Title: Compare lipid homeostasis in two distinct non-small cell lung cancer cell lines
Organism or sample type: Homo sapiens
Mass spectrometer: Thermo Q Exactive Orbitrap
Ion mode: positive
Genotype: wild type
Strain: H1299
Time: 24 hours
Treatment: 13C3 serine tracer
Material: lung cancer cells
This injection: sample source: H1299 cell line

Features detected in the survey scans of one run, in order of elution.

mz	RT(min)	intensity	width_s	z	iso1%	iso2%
1483.1214	12.66	5.5e5	5	1	92	57
680.5143	12.66	3.4e5	6	-	-	-
880.5743	12.66	3.2e5	5	-	-	-
1431.1344	12.66	2.3e5	3	-	-	-
742.5189	12.66	2.0e5	4	-	-	-
865.6431	12.67	4.9e5	6	-	-	-
760.4889	12.67	3.4e5	7	1	47	-
597.4870	12.67	1.6e5	4	-	-	-
666.5072	12.67	5.7e5	14	-	-	-
1433.1044	12.67	1.7e5	7	1	129	-
714.5054	12.68	1.2e6	8	1	59	33
864.5745	12.68	8.5e5	10	-	-	-
741.5310	12.68	7.5e5	6	-	-	-
1429.1320	12.68	3.9e5	6	-	-	-
511.4909	12.68	2.4e5	5	-	-	-
512.4940	12.68	2.3e5	6	-	-	-
1511.1392	12.68	2.1e5	8	-	-	-
783.5643	12.68	2.1e5	3	-	-	-
878.5683	12.69	1.5e6	6	1	69	-
861.5463	12.69	7.9e5	6	1	47	-
661.5266	12.69	6.6e5	5	-	-	-
510.4872	12.69	4.3e5	6	-	-	-
709.5934	12.69	3.1e5	6	-	-	-
869.5906	12.69	2.7e5	8	-	-	-
743.5367	12.69	2.6e5	4	-	-	-
970.7186	12.69	2.5e5	13	-	-	-
1261.8145	12.69	2.1e5	7	-	-	-
776.5797	12.70	1.3e6	6	-	-	-
856.5921	12.70	1.0e6	5	1	51	-
662.5114	12.70	6.0e5	7	-	-	-
818.5941	12.71	9.7e5	5	-	-	-
1447.1233	12.71	2.2e5	3	1	112	-
876.5506	12.72	2.9e5	7	-	-	-
1424.1242	12.72	2.0e5	4	-	-	-
831.5903	12.73	1.4e6	9	1	57	-
835.6210	12.73	1.2e6	6	1	67	-
540.5257	12.73	8.9e5	6	1	30	-
777.5820	12.73	5.1e5	5	-	-	-
695.6306	12.73	4.1e5	4	1	53	-
1425.1240	12.73	3.3e5	5	-	-	-
663.5148	12.73	3.0e5	8	-	-	-
762.5427	12.73	2.8e5	13	-	-	-
662.5296	12.73	1.8e5	4	-	-	-
810.5997	12.73	1.6e5	4	-	-	-
551.5028	12.74	5.6e5	17	1	55	-
819.5982	12.74	5.0e5	5	-	-	-
1210.8131	12.74	3.5e5	5	1	83	-
502.4975	12.74	2.9e5	5	1	45	-
802.5581	12.74	2.6e5	7	-	-	-
1561.1054	12.74	2.4e5	5	-	-	-
672.5404	12.74	2.3e5	6	-	-	-
1431.0930	12.74	1.8e5	3	-	-	-
504.5049	12.74	1.8e5	4	-	-	-
641.5499	12.74	9.4e5	6	1	49	-
738.5263	12.74	3.4e5	4	-	-	-
853.5721	12.74	2.0e5	6	-	-	-
877.5545	12.74	2.0e5	3	-	-	-
1409.1062	12.75	1.5e6	5	1	95	69
876.6405	12.75	6.4e5	5	1	51	41
1514.1012	12.75	6.1e5	5	-	-	-
1428.0859	12.75	3.5e5	4	1	80	-
935.5621	12.75	2.5e5	3	-	-	-
948.3300	12.75	2.1e5	9	-	-	-
763.5463	12.75	1.7e5	5	-	-	-
998.2885	12.76	1.6e6	5	1	96	80
783.5619	12.76	1.1e6	5	-	-	-
1462.0853	12.76	7.1e5	5	1	115	38
1450.0842	12.76	6.9e5	5	1	73	40
764.5912	12.76	4.6e5	5	1	53	-
1489.0956	12.76	4.3e5	4	-	-	-
901.5797	12.76	3.9e5	5	-	-	-
613.5547	12.76	3.8e5	5	1	47	-
810.5228	12.76	3.5e5	6	-	-	-
811.5277	12.76	3.0e5	6	-	-	-
1560.1002	12.76	2.9e5	4	-	-	-
1516.1100	12.76	2.4e5	3	-	-	-
715.5667	12.76	2.1e5	3	-	-	-
726.9495	12.76	2.1e5	4	-	-	-
721.5870	12.76	1.7e5	5	-	-	-
1486.0851	12.77	1.3e6	5	1	100	50
812.5223	12.77	4.8e5	5	-	-	-
729.0213	12.77	3.9e5	3	-	-	-
1434.0518	12.77	3.8e5	3	1	70	84
667.5107	12.77	2.9e5	13	-	-	-
717.5742	12.77	2.7e5	5	-	-	-
768.5279	12.77	2.2e5	4	-	-	-
857.5762	12.77	2.2e5	5	-	-	-
873.5856	12.77	1.8e5	5	-	-	-
1524.1006	12.77	1.7e5	2	-	-	-
1536.1005	12.78	3.4e5	5	1	120	-
1513.1017	12.78	2.8e5	7	-	-	-
639.5711	12.78	2.0e5	4	-	-	-
814.5303	12.79	6.9e5	6	1	37	-
637.5507	12.79	6.4e5	7	1	50	-
677.5311	12.79	4.3e5	8	-	-	-
852.5507	12.79	4.1e5	7	1	52	-
699.2466	12.79	3.1e5	7	-	-	-
523.4717	12.79	1.8e5	6	-	-	-
1572.1167	12.79	1.6e5	5	-	-	-
710.5488	12.80	1.1e6	7	1	22	-
720.4951	12.80	5.7e5	5	-	-	-
569.2992	12.80	4.7e5	71	1	24	-
813.5252	12.80	3.5e5	4	-	-	-
839.5520	12.81	9.5e5	7	1	25	-
767.5982	12.81	2.6e5	7	-	-	-
719.5812	12.81	2.0e5	6	-	-	-
676.5273	12.81	1.0e6	7	-	-	-
961.5399	12.81	8.5e5	6	2	123	-
903.5332	12.81	3.3e5	3	-	-	-
581.3085	12.81	2.5e5	5	-	-	-
1468.9253	12.81	2.4e5	5	1	105	-
1754.1445	12.81	1.8e5	4	1	104	-
1923.0784	12.81	1.6e5	5	1	120	-
753.5241	12.81	1.6e5	9	-	-	-
738.5418	12.82	8.6e5	7	1	59	-
1265.8462	12.82	8.2e5	6	1	82	53
788.5223	12.82	8.1e5	6	1	55	52
664.4905	12.82	6.5e5	6	1	66	97
767.5542	12.82	5.1e5	6	-	-	-
640.5871	12.82	3.1e5	7	-	-	-
909.5445	12.82	2.0e5	8	-	-	-
1571.1118	12.82	1.8e5	4	-	-	-
641.3024	12.83	8.0e5	5	1	35	-
1730.1541	12.83	3.9e5	5	1	84	44
721.4991	12.83	2.9e5	6	-	-	-
736.6471	12.83	2.3e5	8	-	-	-
632.6328	12.83	2.0e5	6	-	-	-
766.5948	12.84	6.0e5	6	-	-	-
798.6443	12.84	3.2e5	5	1	54	-
846.7537	12.84	3.0e5	7	-	-	-
730.6852	12.84	2.8e5	7	-	-	-
796.7380	12.84	2.6e5	5	-	-	-
808.7386	12.84	2.0e5	3	-	-	-
640.6014	12.84	1.7e5	7	-	-	-
692.5226	12.85	1.6e6	10	1	53	-
878.8165	12.85	1.0e6	9	-	-	-
1052.7093	12.85	9.1e5	5	1	58	26
760.6281	12.85	8.1e5	4	1	41	-
954.8482	12.85	4.4e5	7	-	-	-
765.5623	12.85	3.3e5	5	-	-	-
715.5459	12.85	3.2e5	8	-	-	-
947.8796	12.85	2.4e5	4	1	72	-
1752.1356	12.85	2.2e5	4	-	-	-
531.4618	12.85	1.8e5	15	-	-	-
812.6961	12.85	1.7e5	5	-	-	-
744.2808	12.85	1.7e5	4	-	-	-
737.6389	12.86	1.1e6	5	-	-	-
880.8288	12.86	3.3e5	7	-	-	-
661.6162	12.86	2.5e5	16	-	-	-
797.7419	12.86	2.4e5	4	-	-	-
844.7172	12.86	1.8e5	6	-	-	-
725.5744	12.86	1.7e5	3	-	-	-
804.6113	12.86	1.6e5	4	-	-	-
507.5262	12.87	8.4e5	4	1	38	-
864.2658	12.87	6.6e5	5	1	76	55
1108.0700	12.87	6.3e5	3	-	-	-
601.6002	12.87	5.4e5	5	1	33	-
517.4461	12.87	4.9e5	10	-	-	-
752.5579	12.87	2.7e5	3	-	-	-
1074.6905	12.87	2.1e5	4	-	-	-
602.4886	12.87	2.0e5	4	-	-	-
865.7684	12.87	1.7e5	6	-	-	-
736.5841	12.87	1.2e6	4	1	40	-
696.4959	12.87	1.2e6	4	1	51	-
937.5771	12.87	1.0e6	4	1	60	-
785.5776	12.87	1.0e6	4	-	-	-
702.5067	12.87	1.0e6	8	1	43	-
714.5420	12.87	6.9e5	6	-	-	-
1658.1437	12.87	4.9e5	4	1	38	-
842.7078	12.87	4.0e5	7	-	-	-
535.3664	12.87	3.5e5	8	-	-	-
955.8517	12.87	2.8e5	6	-	-	-
726.5071	12.87	2.3e5	5	-	-	-
663.4540	12.87	2.1e5	10	-	-	-
657.6032	12.87	2.1e5	6	-	-	-
1656.1342	12.87	1.8e5	3	1	154	-
918.6143	12.88	5.5e5	7	1	70	-
593.5497	12.88	5.1e5	5	-	-	-
726.5896	12.88	3.9e5	6	-	-	-
594.5531	12.88	3.3e5	5	-	-	-
1584.1243	12.88	3.3e5	8	-	-	-
581.5030	12.88	3.1e5	4	1	51	-
690.6176	12.88	2.8e5	7	-	-	-
558.4851	12.88	2.3e5	2	-	-	-
847.7570	12.88	2.3e5	7	-	-	-
1680.1275	12.88	2.2e5	5	-	-	-
828.5510	12.89	1.3e6	8	1	45	-
716.5581	12.89	1.1e6	7	1	40	-
623.3857	12.89	4.6e5	5	1	48	-
601.4859	12.89	4.3e5	8	-	-	-
843.7112	12.89	3.7e5	11	-	-	-
675.4959	12.89	2.9e5	8	1	44	-
801.9778	12.89	2.4e5	4	-	-	-
894.6048	12.89	1.8e5	11	-	-	-
872.7692	12.90	4.4e5	10	-	-	-
864.7646	12.90	3.0e5	4	-	-	-
827.6164	12.90	2.6e5	4	-	-	-
686.5550	12.91	8.1e5	4	-	-	-
1583.1219	12.91	4.0e5	4	-	-	-
835.7581	12.91	2.9e5	9	-	-	-
719.5960	12.91	2.9e5	4	-	-	-
880.8315	12.92	3.0e5	5	-	-	-
941.6092	12.92	2.9e5	4	-	-	-
823.5885	12.92	2.5e5	12	-	-	-
800.5487	12.92	2.4e5	6	-	-	-
1538.1153	12.93	1.5e6	5	1	130	-
1514.1157	12.93	1.1e6	5	-	-	-
1523.1075	12.93	6.3e5	5	1	83	-
795.5926	12.93	5.4e5	5	-	-	-
859.5924	12.93	4.8e5	9	-	-	-
1522.1059	12.93	3.5e5	6	-	-	-
743.5903	12.93	2.8e5	4	-	-	-
1476.0947	12.93	2.3e5	2	-	-	-
1525.1149	12.94	1.2e6	5	1	101	-
777.5633	12.94	1.0e6	5	1	56	-
1439.0882	12.94	1.0e6	4	1	43	-
1588.1317	12.94	4.9e5	6	1	108	-
1528.1248	12.94	4.5e5	6	-	-	-
1585.1280	12.94	4.2e5	4	1	100	-
1547.0962	12.94	4.1e5	3	1	72	-
1110.3193	12.94	4.1e5	5	-	-	-
1120.3099	12.94	3.3e5	5	2	115	-
737.3932	12.94	2.4e5	5	-	-	-
727.7636	12.94	2.3e5	6	-	-	-
1486.0816	12.94	1.1e6	5	1	70	67
815.9874	12.94	8.7e5	9	-	-	-
771.5132	12.94	7.3e5	8	-	-	-
776.5211	12.94	4.4e5	6	-	-	-
742.2728	12.94	4.1e5	6	-	-	-
723.0225	12.94	3.8e5	8	-	-	-
751.5266	12.94	3.5e5	5	2	95	-
797.5799	12.94	3.2e5	12	-	-	-
687.5600	12.94	2.9e5	9	-	-	-
831.5246	12.94	2.9e5	8	-	-	-
660.4308	12.94	2.7e5	7	2	98	-
745.5961	12.94	2.5e5	7	-	-	-
827.4806	12.94	2.1e5	7	-	-	-
755.0368	12.95	5.1e5	8	-	-	-
768.5356	12.95	3.8e5	8	-	-	-
1496.0677	12.95	2.8e5	5	-	-	-
667.5102	12.95	2.2e5	6	-	-	-
1468.1123	12.96	1.2e6	6	1	23	-
1438.0843	12.96	9.0e5	7	-	-	-
814.9834	12.96	8.6e5	11	2	123	-
1109.8187	12.96	5.0e5	3	-	-	-
814.5437	12.96	5.0e5	6	-	-	-
799.5445	12.96	3.4e5	6	-	-	-
727.5736	12.96	3.4e5	5	1	72	-
744.0427	12.96	2.7e5	3	-	-	-
770.5095	12.97	1.5e6	8	-	-	-
1515.1189	12.97	1.1e6	8	-	-	-
1527.1203	12.97	8.1e5	6	-	-	-
1437.1353	12.97	5.3e5	5	1	71	-
1489.1004	12.97	4.1e5	7	-	-	-
1337.8674	12.97	3.8e5	5	-	-	-
772.5136	12.97	2.9e5	9	-	-	-
767.5305	12.98	1.2e6	5	-	-	-
549.4871	12.98	8.3e5	6	-	-	-
669.4365	12.98	7.8e5	5	2	84	-
703.5910	12.98	7.5e5	5	-	-	-
1422.0533	12.98	4.7e5	4	1	92	102
1339.8741	12.98	3.9e5	6	-	-	-
713.4915	12.98	3.8e5	7	-	-	-
816.9907	12.98	2.7e5	6	-	-	-
742.2782	12.98	2.5e5	4	-	-	-
830.5216	12.98	2.5e5	7	-	-	-
643.5654	12.99	1.3e6	6	1	66	15
702.5884	12.99	9.3e5	5	-	-	-
920.6214	12.99	4.4e5	6	-	-	-
825.9749	12.99	4.2e5	6	2	115	-
1629.9649	12.99	3.5e5	4	1	93	-
878.5670	12.99	3.5e5	6	-	-	-
746.5113	12.99	3.2e5	12	-	-	-
1476.0970	12.99	2.7e5	3	-	-	-
628.5379	12.99	2.5e5	5	-	-	-
663.5665	13.00	1.3e6	5	-	-	-
704.5940	13.00	1.2e6	5	-	-	-
858.5904	13.00	1.0e6	10	-	-	-
892.5989	13.00	7.3e5	12	1	46	-
1452.0994	13.00	6.0e5	5	1	77	46
1502.1161	13.00	5.8e5	3	1	54	-
816.4880	13.00	5.5e5	9	-	-	-
704.5217	13.00	2.6e5	6	-	-	-
1440.8942	13.00	2.5e5	5	1	104	-
752.5215	13.01	1.5e6	5	1	49	-
908.6215	13.01	1.2e6	7	1	56	-
720.9502	13.01	8.3e5	5	2	84	-
712.4887	13.01	7.3e5	6	-	-	-
913.5770	13.01	6.6e5	7	1	44	-
944.6298	13.01	4.6e5	7	1	65	-
714.4946	13.01	3.9e5	4	-	-	-
722.4559	13.01	3.5e5	3	-	-	-
1338.8694	13.01	3.3e5	5	-	-	-
661.9360	13.01	3.3e5	5	-	-	-
1178.8235	13.01	2.5e5	7	-	-	-
772.5744	13.01	1.1e6	7	-	-	-
702.5422	13.01	7.8e5	13	-	-	-
804.5737	13.01	5.9e5	11	-	-	-
903.5949	13.01	5.4e5	5	-	-	-
714.5427	13.01	2.7e5	6	-	-	-
921.6251	13.01	2.4e5	4	-	-	-
842.7078	13.01	2.3e5	6	-	-	-
1159.8086	13.01	2.2e5	6	-	-	-
704.5586	13.02	1.3e6	5	-	-	-
664.5696	13.02	6.5e5	5	-	-	-
762.5995	13.02	4.1e5	4	-	-	-
1628.9626	13.02	3.3e5	7	-	-	-
1490.8963	13.02	3.2e5	4	-	-	-
593.5494	13.02	3.0e5	5	-	-	-
819.2873	13.02	2.4e5	4	-	-	-
768.5778	13.02	1.9e5	4	-	-	-
729.5253	13.03	3.1e5	6	-	-	-
1470.9245	13.03	2.9e5	3	-	-	-
1092.8881	13.03	2.5e5	5	-	-	-
588.4100	13.03	2.4e5	2	-	-	-
1466.9096	13.04	1.4e6	4	1	84	64
724.9530	13.04	1.2e6	5	2	90	-
1175.8135	13.04	8.0e5	9	1	94	73
1157.8021	13.04	3.1e5	4	-	-	-
736.4451	13.04	2.9e5	2	-	-	-
691.6210	13.04	2.8e5	9	-	-	-
739.5723	13.04	2.3e5	3	-	-	-
747.5150	13.04	2.2e5	5	-	-	-
766.5737	13.05	1.1e6	5	-	-	-
958.6382	13.05	7.7e5	6	1	55	-
941.6107	13.05	7.6e5	6	1	87	-
1489.8953	13.05	4.0e5	4	-	-	-
744.9475	13.05	3.9e5	3	1	74	-
1237.8147	13.05	3.5e5	6	1	79	69
753.5620	13.05	3.4e5	5	-	-	-
1512.0981	13.05	3.0e5	7	-	-	-
1245.8200	13.05	3.0e5	8	1	95	-
648.6282	13.05	2.6e5	8	-	-	-
673.5487	13.05	2.5e5	7	-	-	-
884.6019	13.05	2.0e5	4	-	-	-
946.7185	13.06	5.0e5	5	1	62	45
830.5563	13.06	4.8e5	6	-	-	-
524.5032	13.06	4.6e5	5	1	40	-
1469.9188	13.06	4.4e5	6	-	-	-
696.5778	13.06	3.8e5	3	1	61	-
818.5436	13.06	2.0e5	5	-	-	-
565.5661	13.06	1.7e5	3	-	-	-
1539.1185	13.07	1.2e6	6	-	-	-
506.4928	13.07	5.6e5	5	1	53	-
705.5613	13.07	5.0e5	8	-	-	-
816.6224	13.07	4.1e5	12	-	-	-
763.5844	13.07	4.0e5	10	-	-	-
716.5947	13.07	3.2e5	3	-	-	-
839.5609	13.07	3.1e5	4	-	-	-
1551.1299	13.07	2.8e5	9	-	-	-
604.5379	13.07	2.8e5	14	-	-	-
579.4052	13.07	2.2e5	5	-	-	-
663.4536	13.07	1.7e5	5	-	-	-
891.6602	13.08	1.1e6	6	-	-	-
1265.8370	13.08	1.1e6	7	-	-	-
796.5237	13.08	1.0e6	12	-	-	-
714.5871	13.08	7.1e5	5	1	55	-
811.6829	13.08	2.6e5	6	-	-	-
675.4952	13.08	2.6e5	5	-	-	-
773.5788	13.08	2.4e5	4	-	-	-
781.0511	13.08	5.4e5	6	-	-	-
630.6187	13.08	3.5e5	10	1	47	-
588.9115	13.08	3.1e5	5	-	-	-
954.7243	13.09	7.8e5	4	1	52	80
862.5543	13.09	4.6e5	16	1	62	-
1552.1345	13.09	4.4e5	7	-	-	-
633.4214	13.09	3.2e5	3	-	-	-
548.5394	13.09	2.9e5	3	-	-	-
649.6317	13.09	2.1e5	6	-	-	-
1586.1173	13.09	2.0e5	4	-	-	-
1448.0673	13.09	1.7e5	6	-	-	-
1263.8300	13.10	1.2e6	8	1	115	-
619.5651	13.10	1.1e6	6	1	47	-
1474.0846	13.10	1.1e6	5	1	72	54
892.6613	13.10	6.9e5	5	-	-	-
810.6819	13.10	5.6e5	7	-	-	-
827.6148	13.10	3.6e5	7	-	-	-
1496.0682	13.10	3.6e5	4	1	61	-
777.5430	13.10	3.2e5	8	-	-	-
768.8145	13.10	3.1e5	9	-	-	-
575.4770	13.10	2.9e5	3	-	-	-
792.6692	13.10	2.8e5	6	-	-	-
797.5267	13.11	7.2e5	8	-	-	-
822.5887	13.11	4.7e5	9	-	-	-
812.6882	13.11	4.2e5	4	-	-	-
635.4073	13.11	3.6e5	6	-	-	-
878.8157	13.11	3.4e5	6	-	-	-
1159.8349	13.11	2.7e5	5	-	-	-
1266.8407	13.12	6.6e5	7	-	-	-
692.5232	13.12	5.5e5	6	-	-	-
1612.1320	13.12	3.5e5	4	1	120	-
1286.8153	13.12	1.8e5	4	-	-	-
1478.1173	13.13	1.2e6	6	1	89	42
575.5033	13.13	1.1e6	5	1	51	-
1588.1314	13.14	1.3e6	4	1	68	-
734.5108	13.14	6.6e5	6	1	45	-
1522.0835	13.14	5.7e5	6	-	-	-
820.5245	13.14	5.3e5	7	1	49	-
786.5028	13.15	6.1e5	6	-	-	-
705.5803	13.15	5.2e5	8	-	-	-
